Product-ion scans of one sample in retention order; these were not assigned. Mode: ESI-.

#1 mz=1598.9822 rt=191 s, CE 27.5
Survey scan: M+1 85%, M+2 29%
strong (>30%): 112.9864 480.3142 881.2141 255.2335 1362.3092 735.3378 683.6667 427.1939
medium (5-30%): 290.4647 332.0737

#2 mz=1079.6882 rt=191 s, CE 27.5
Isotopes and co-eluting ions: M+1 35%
strong (>30%): 89.0252 91.9730
medium (5-30%): 480.3083 905.3515 255.2320 500.0806 588.4482

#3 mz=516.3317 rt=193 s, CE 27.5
strong (>30%): 288.2927
medium (5-30%): 516.3265 152.9970 290.2993 91.9775 289.2960 306.7177 91.9725 338.9976 130.1297

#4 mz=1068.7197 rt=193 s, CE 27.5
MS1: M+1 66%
strong (>30%): 513.3696 480.3102 288.2925 255.2335
medium (5-30%): 224.0696 91.9761 664.7330 666.3487 287.2852 665.8735

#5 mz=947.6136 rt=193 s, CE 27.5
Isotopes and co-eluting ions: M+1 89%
strong (>30%): 255.2333 452.2792
medium (5-30%): 91.9725 196.0390 91.9789
weak (<5%): 255.2053 266.8823 385.2362 231.8618

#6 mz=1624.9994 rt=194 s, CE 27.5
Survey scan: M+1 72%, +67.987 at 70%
strong (>30%): 1354.7455 480.3062 315.2959 332.3571 319.4572 301.9748 167.0940 112.9868 148.9008 123.5607

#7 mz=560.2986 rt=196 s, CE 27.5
strong (>30%): 305.2487
medium (5-30%): 91.9727 152.9968
weak (<5%): 433.9103 560.3005 101.9693 71.9722

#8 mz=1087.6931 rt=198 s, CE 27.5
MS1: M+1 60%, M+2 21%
strong (>30%): 281.2488 506.3256
medium (5-30%): 224.0701
weak (<5%): 91.9765

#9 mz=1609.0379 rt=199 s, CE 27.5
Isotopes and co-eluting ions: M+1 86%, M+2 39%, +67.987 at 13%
strong (>30%): 506.3257 281.2489
medium (5-30%): 224.0701

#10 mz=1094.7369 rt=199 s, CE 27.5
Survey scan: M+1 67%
strong (>30%): 281.2489 288.2924 506.3257 513.3698
medium (5-30%): 224.0699 91.9773
weak (<5%): 281.2174

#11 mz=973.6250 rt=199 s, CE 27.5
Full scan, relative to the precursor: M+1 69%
strong (>30%): 255.2333 452.2788
medium (5-30%): 91.9724 91.9790 281.2498 196.0385 255.2606
weak (<5%): 214.0492 478.2979 301.2096

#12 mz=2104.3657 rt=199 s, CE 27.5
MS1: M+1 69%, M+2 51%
strong (>30%): 506.3249 281.2482 480.3090
medium (5-30%): 1956.7971 1028.6416 1012.8787 1159.0093 255.2325 330.0673 390.4708

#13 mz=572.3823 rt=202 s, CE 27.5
strong (>30%): 287.2864 512.3665
medium (5-30%): 91.9731 224.0710 365.3069 91.9782 469.3834 182.1788 560.4253
weak (<5%): 66.9658

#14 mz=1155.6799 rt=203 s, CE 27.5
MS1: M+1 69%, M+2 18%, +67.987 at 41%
strong (>30%): 112.9872
medium (5-30%): 91.9777 281.2495 506.3284 91.9713
weak (<5%): 1045.2893 552.3240 83.0710 162.8183

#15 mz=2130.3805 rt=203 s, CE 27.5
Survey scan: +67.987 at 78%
strong (>30%): 506.3246 281.2489
medium (5-30%): 507.3279 893.0479 453.4954 527.4274 325.4193 235.6223 239.9952
weak (<5%): 219.8504

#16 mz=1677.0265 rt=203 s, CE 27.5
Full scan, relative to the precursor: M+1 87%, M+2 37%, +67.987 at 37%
strong (>30%): 1642.7030 506.3286 699.3406 281.2487 403.2712 264.0374 350.6259 227.0960 418.5264 230.9576

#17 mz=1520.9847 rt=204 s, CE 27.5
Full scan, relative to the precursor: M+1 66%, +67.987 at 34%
strong (>30%): 281.2485 478.2965
medium (5-30%): 1008.8289 499.5678 162.5199 162.5612 229.0560 130.2414 270.7277 176.2988

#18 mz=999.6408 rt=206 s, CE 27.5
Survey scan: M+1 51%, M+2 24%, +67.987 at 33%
strong (>30%): 281.2487 478.2955 91.9728
medium (5-30%): 91.9793 196.0391 537.2572 650.6984
weak (<5%): 813.4459 501.1859

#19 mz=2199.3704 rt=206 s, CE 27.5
strong (>30%): 2046.3369 1503.3008 410.8994 597.8796 585.4271 382.1924 279.4409 179.0694 154.6699

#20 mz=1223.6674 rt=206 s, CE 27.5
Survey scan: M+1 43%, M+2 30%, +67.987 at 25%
strong (>30%): 91.9747 112.9872
medium (5-30%): 1158.1987 672.9109 594.2599 399.0620 182.8940 170.9579

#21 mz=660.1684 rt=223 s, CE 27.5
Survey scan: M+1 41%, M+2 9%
strong (>30%): 602.1629 570.1709
medium (5-30%): 526.1831 511.1595 540.1634 66.9100
weak (<5%): 91.9746 498.1519 511.0900

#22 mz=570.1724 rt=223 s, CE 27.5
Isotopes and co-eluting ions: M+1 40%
strong (>30%): 511.1591 526.1827
medium (5-30%): 91.9747 570.1755 525.1700 243.1295 475.6516 66.9099 260.7415

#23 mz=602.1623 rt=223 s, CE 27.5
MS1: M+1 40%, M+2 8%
strong (>30%): 91.9750 602.1655
medium (5-30%): 284.2693 355.7327 370.1363 80.0891 102.0364 66.9943 131.0030 55.9608

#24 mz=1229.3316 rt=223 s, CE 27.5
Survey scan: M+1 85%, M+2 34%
strong (>30%): 527.1906 615.1711
medium (5-30%): 512.1674 91.9739 1197.0588 546.0811 524.1328 909.0871 652.9984 553.1707

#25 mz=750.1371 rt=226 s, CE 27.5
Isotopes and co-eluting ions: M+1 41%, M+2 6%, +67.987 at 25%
strong (>30%): 624.1464 91.9723
medium (5-30%): 91.9782 141.1520 125.9215 140.8590 89.9704 259.8369 227.2159 140.1535

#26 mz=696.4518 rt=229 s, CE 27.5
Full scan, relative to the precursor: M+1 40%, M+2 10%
strong (>30%): 696.4516
medium (5-30%): 91.9774 91.9724 503.3186 515.8795
weak (<5%): 453.4142

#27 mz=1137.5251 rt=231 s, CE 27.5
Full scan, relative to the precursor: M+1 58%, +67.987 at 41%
strong (>30%): 602.1626 91.9746 283.2645
medium (5-30%): 570.1677 89.0249 260.9340 966.7227 966.9454 409.6540 177.0088

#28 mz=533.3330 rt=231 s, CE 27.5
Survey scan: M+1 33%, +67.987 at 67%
strong (>30%): 91.9759 89.0252 308.2650
medium (5-30%): 327.8733

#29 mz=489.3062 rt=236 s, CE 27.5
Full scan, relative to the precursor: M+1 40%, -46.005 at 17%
strong (>30%): 283.1109 91.9772
medium (5-30%): 485.4568 91.9721 115.0923

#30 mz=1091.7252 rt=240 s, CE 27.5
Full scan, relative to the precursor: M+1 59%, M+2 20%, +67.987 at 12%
strong (>30%): 508.3409 283.2643
medium (5-30%): 224.0701

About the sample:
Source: Mus musculus
Mass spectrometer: Thermo Q Exactive Orbitrap
Treatment: vehicle
Material: blood plasma
Medium: linoleic acid-enriched diet
This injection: chromatography: Reversed phase; Thermo Acclaim C30 (150 x 2.1mm,3um); sample source: Plasma; diet: LA
Dataset: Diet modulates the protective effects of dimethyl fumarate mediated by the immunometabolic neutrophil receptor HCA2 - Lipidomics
